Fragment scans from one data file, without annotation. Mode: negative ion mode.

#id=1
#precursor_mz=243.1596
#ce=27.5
# Product m/z|Abundance
85.0646|15
139.1118|53
179.1431|15
195.1383|30
197.1539|364
198.1574|31
243.1597|999
//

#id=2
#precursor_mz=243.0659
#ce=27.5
# Product m/z|Abundance
123.0441|33
133.0285|133
161.0235|748
162.0268|42
176.0108|42
197.1548|43
199.0758|124
243.0659|999
//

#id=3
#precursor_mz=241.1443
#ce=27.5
# Product m/z|Abundance
57.0332|121
123.0804|27
137.0962|40
139.1120|18
149.0962|60
151.1119|22
165.1274|29
167.1427|17
177.1278|24
179.1072|17
195.1384|416
196.1416|30
241.1442|999
//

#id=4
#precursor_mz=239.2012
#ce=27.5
# Product m/z|Abundance
57.0331|7
59.0125|74
71.0124|8
125.0232|5
161.0454|9
179.0548|20
195.1381|9
221.1905|9
225.0424|6
239.2012|999
//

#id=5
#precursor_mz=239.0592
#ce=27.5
# Product m/z|Abundance
59.0125|57
74.9894|110
91.0208|120
93.0000|50
149.0085|51
223.0276|999
224.0281|120
//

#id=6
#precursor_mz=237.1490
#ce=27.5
# Product m/z|Abundance
57.0331|48
59.0125|650
69.0332|278
71.0124|58
87.0439|58
97.0646|622
98.0679|31
101.0232|36
121.1011|89
123.0804|694
124.0841|28
139.0754|127
147.1169|149
167.0705|69
175.1484|128
179.1069|41
193.1588|30
219.1384|83
237.1490|999
//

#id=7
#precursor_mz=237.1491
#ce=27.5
# Product m/z|Abundance
57.0332|605
71.0126|59
72.0203|40
83.0489|188
87.0439|999
97.0646|135
113.0596|75
137.0962|289
153.0911|150
165.1273|106
195.1381|62
219.1384|60
237.1491|687
//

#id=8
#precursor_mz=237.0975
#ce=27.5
# Product m/z|Abundance
55.0175|96
57.0332|170
58.0046|47
59.0125|796
71.0125|999
72.0157|42
72.9917|70
73.0282|364
75.0075|76
83.0126|196
85.0282|544
87.0073|85
87.0437|57
89.0232|112
95.0128|73
99.0076|138
101.0232|904
102.0270|40
113.0232|332
129.0179|41
159.0285|80
161.0446|346
237.0966|192
//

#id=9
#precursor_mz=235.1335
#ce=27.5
# Product m/z|Abundance
57.0332|228
59.0125|174
73.0281|45
85.0282|91
99.0440|121
109.0648|65
121.0649|50
123.0806|47
135.0804|72
137.0961|173
149.0962|167
163.1119|639
175.1120|42
177.0911|999
178.0947|65
191.1070|354
193.1226|78
217.1228|144
235.1335|310
//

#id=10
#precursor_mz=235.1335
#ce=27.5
# Product m/z|Abundance
57.0332|223
59.0125|160
85.0281|67
99.0441|86
109.0649|49
121.0647|62
123.0803|70
133.0649|43
135.0803|78
137.0962|172
149.0962|180
163.1120|471
175.0756|64
177.0912|999
178.0943|68
191.1070|364
193.1228|87
217.1227|137
235.1335|349
//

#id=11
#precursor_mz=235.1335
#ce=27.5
# Product m/z|Abundance
57.0332|238
59.0125|202
70.0065|62
73.0281|59
85.0282|71
99.0440|91
105.0368|93
109.0647|46
121.0647|76
123.0805|69
133.0650|53
135.0803|87
137.0963|179
148.0885|45
149.0963|167
163.1119|505
175.0755|61
177.0912|999
178.0944|77
191.1070|314
193.1227|76
217.1224|128
235.1335|259
//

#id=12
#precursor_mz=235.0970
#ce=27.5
# Product m/z|Abundance
121.0284|999
122.0317|40
235.0972|65
//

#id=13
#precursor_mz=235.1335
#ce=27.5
# Product m/z|Abundance
57.0332|228
59.0124|185
71.0125|60
73.0282|54
85.0282|74
99.0440|105
109.0651|48
121.0646|52
123.0806|41
135.0806|72
137.0961|174
149.0962|173
163.1119|539
175.0755|42
177.0912|999
178.0949|75
191.1069|307
193.1226|87
217.1227|156
235.1336|317
//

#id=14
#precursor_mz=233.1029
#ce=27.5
# Product m/z|Abundance
59.0124|44
74.9893|66
134.9929|68
149.0085|691
150.0081|41
217.0714|943
218.0727|89
233.1028|999
//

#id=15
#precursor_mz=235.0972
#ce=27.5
# Product m/z|Abundance
121.0284|999
122.0318|41
235.0977|58
//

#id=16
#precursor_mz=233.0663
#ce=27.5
# Product m/z|Abundance
59.0125|469
67.0176|59
93.0333|286
111.0440|52
137.0231|40
155.0343|58
173.0448|999
233.0663|414
//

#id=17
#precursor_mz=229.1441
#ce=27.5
# Product m/z|Abundance
167.1432|349
168.1467|25
211.1333|412
212.1369|30
229.1440|999
//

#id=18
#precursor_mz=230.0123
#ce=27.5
# Product m/z|Abundance
59.0125|42
73.0105|51
82.0286|62
96.0442|275
98.9897|49
108.0443|264
114.0008|806
142.0322|999
143.0359|40
151.0392|98
186.0224|425
188.0923|62
188.9712|44
230.0124|760
//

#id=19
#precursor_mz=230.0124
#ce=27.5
# Product m/z|Abundance
82.0284|57
96.0441|152
108.0444|207
114.0007|659
142.0321|999
186.0224|436
230.0123|965
//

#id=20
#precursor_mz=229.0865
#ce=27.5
# Product m/z|Abundance
121.0285|17
174.0314|22
198.0316|52
213.0551|409
214.0627|402
215.0662|32
229.0865|999
//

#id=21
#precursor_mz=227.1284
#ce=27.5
# Product m/z|Abundance
165.1276|199
183.1382|999
184.1416|72
227.1283|192
//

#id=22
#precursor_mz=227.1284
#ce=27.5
# Product m/z|Abundance
83.0490|76
163.1118|54
165.1277|40
209.1176|999
210.1210|71
227.1285|53
//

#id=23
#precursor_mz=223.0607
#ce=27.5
# Product m/z|Abundance
93.0333|190
121.0284|338
135.0443|126
149.0234|741
152.0105|209
163.0392|231
164.0469|395
165.0183|180
169.0500|96
179.0705|165
193.0135|891
208.0371|999
209.0406|70
223.0607|562
//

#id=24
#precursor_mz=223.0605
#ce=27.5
# Product m/z|Abundance
93.0333|59
121.0283|307
135.0444|42
147.0443|54
149.0234|999
150.0270|42
152.0105|53
163.0390|73
164.0470|545
165.0185|49
169.0501|40
179.0702|70
193.0134|254
208.0370|365
223.0605|345
//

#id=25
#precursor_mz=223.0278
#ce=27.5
# Product m/z|Abundance
59.9660|11
74.9894|157
93.0000|86
149.0085|131
150.0078|8
150.9876|8
193.0135|7
206.9963|62
208.0368|11
223.0277|999
//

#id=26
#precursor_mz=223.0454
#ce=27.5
# Product m/z|Abundance
55.0175|52
57.0332|182
59.0124|138
71.0125|122
72.9917|62
73.0282|48
75.0073|78
83.0126|121
85.0282|999
87.0074|46
101.0232|138
111.0076|458
121.0283|128
129.0183|315
147.0285|68
149.0235|304
152.0107|42
163.0382|51
164.0467|192
193.0137|159
205.0345|376
208.0371|248
223.0448|348
//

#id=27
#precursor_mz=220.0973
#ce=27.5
# Product m/z|Abundance
59.0125|63
61.9870|103
135.0442|98
165.0422|357
197.0322|404
198.0355|17
205.0734|30
220.0973|999
//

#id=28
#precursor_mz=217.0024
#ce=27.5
# Product m/z|Abundance
59.0125|999
174.9915|285
217.0019|241
//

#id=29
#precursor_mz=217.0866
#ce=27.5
# Product m/z|Abundance
131.0492|32
143.0493|169
147.0441|69
157.0650|559
158.0682|33
217.0864|999
//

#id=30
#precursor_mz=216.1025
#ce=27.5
# Product m/z|Abundance
59.0125|511
124.8907|30
129.0699|38
159.0805|62
172.0883|229
174.9916|168
198.0916|33
204.0786|205
205.0818|21
216.1024|999
//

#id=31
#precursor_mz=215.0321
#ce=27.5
# Product m/z|Abundance
52.9126|119
59.0126|585
69.9008|95
71.0125|176
82.9356|124
83.8805|124
87.0076|186
89.0231|148
99.1075|133
102.9840|128
111.0441|233
127.0352|138
129.8931|148
139.0110|133
144.0077|452
171.0193|114
173.0811|999
174.1806|133
215.0308|247
//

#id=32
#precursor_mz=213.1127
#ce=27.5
# Product m/z|Abundance
151.1119|124
169.1225|999
170.1260|57
213.1126|175
//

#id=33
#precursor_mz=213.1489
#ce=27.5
# Product m/z|Abundance
183.1382|254
184.1417|18
195.1383|229
196.1412|19
213.1489|999
//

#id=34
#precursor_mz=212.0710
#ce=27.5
# Product m/z|Abundance
93.0333|529
183.1382|999
184.0759|275
194.0605|79
195.1383|831
196.0396|76
197.0475|292
212.0711|450
//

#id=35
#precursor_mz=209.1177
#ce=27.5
# Product m/z|Abundance
59.0125|999
121.0282|77
165.1278|46
209.1174|168
//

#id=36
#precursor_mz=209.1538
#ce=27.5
# Product m/z|Abundance
57.0332|569
59.0125|31
69.0333|51
71.0489|67
83.0489|180
85.0282|38
97.0646|105
109.0648|72
121.0284|87
123.0805|173
125.0598|35
137.0961|140
139.1118|58
149.0962|70
165.1276|108
191.1074|27
191.1434|34
209.1541|999
//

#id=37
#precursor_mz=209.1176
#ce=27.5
# Product m/z|Abundance
59.0125|41
61.9870|257
121.0284|587
209.1177|999
//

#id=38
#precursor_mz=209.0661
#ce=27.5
# Product m/z|Abundance
55.0174|46
57.0332|261
59.0125|430
71.0125|359
72.9919|105
73.0280|54
83.0125|68
84.0203|67
85.0282|952
87.0075|279
89.0231|152
96.9587|50
101.0231|183
110.9331|67
111.0077|112
119.0336|62
121.0285|52
125.0235|39
129.0183|532
133.0132|48
141.0184|48
159.0284|113
166.9232|111
191.0185|87
209.0658|999
//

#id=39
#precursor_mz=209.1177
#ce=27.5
# Product m/z|Abundance
61.9870|999
83.0125|163
121.0284|744
125.0960|145
163.1120|70
191.1069|70
209.1176|771
//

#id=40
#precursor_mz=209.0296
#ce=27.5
# Product m/z|Abundance
57.0332|128
59.0124|125
71.0125|319
72.9919|69
75.0074|44
85.0282|999
87.0075|47
89.0229|49
96.9589|119
111.0070|43
121.0284|194
129.0184|101
133.0135|90
165.0551|46
179.0340|42
191.0193|254
194.0210|55
209.0284|233
//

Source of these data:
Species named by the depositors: Citrus trifoliata
Instrument: Q Exactive
Dataset: Reference metabolome of Citrus trifoliata, several tissues, redundant spectra removed
